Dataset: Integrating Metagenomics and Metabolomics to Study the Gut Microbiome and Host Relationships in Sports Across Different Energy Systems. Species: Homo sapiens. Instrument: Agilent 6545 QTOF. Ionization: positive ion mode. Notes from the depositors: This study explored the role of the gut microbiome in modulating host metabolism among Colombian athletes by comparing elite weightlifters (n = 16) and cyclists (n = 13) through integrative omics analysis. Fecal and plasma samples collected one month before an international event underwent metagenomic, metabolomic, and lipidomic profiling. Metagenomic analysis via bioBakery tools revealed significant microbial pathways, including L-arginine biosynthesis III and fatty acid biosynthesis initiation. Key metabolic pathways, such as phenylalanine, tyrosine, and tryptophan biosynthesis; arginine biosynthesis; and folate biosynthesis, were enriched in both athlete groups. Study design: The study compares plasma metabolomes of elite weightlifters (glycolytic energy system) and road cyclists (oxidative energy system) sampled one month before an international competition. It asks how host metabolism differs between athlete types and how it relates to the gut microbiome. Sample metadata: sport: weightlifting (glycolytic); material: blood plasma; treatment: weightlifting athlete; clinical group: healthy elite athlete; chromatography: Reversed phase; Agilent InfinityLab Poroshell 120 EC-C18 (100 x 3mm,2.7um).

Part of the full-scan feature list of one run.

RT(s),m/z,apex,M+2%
843,85.065,2.1e4,-
843,516.333,2.1e4,-
843,319.191,2.0e4,-
843,467.280,1.8e4,-
843,118.086,1.6e4,-
843,147.081,1.4e4,-
843,125.096,1.2e4,-
843,103.054,1.2e4,-
843,129.091,1.1e4,-
843,487.338,1.0e4,-
843,586.375,9.7e3,-
843,503.368,9.5e3,-
843,109.065,8.4e3,-
846,223.064,1.4e4,-
847,507.366,1.0e4,-
848,481.351,1.3e4,-
850,98.961,1.5e4,-
851,389.342,1.0e4,-
851,407.353,9.6e3,-
852,223.064,2.4e4,17
852,281.052,1.5e4,-
852,297.083,1.1e4,-
852,371.102,1.0e4,23
853,352.322,1.9e4,-
853,335.295,9.7e3,-
857,507.367,9.5e3,-
858,427.304,1.7e4,-
867,149.023,4.3e4,-
867,398.233,4.1e4,-
868,75.945,1.3e4,-
870,509.382,1.6e4,-
871,256.264,3.4e4,-
878,572.453,1.3e4,16
880,311.165,2.5e4,-
882,675.545,1.4e5,-
883,584.438,9.1e3,-
884,697.527,1.6e4,17
888,310.311,1.0e4,-
888,540.411,9.3e3,-
889,313.274,2.1e4,-
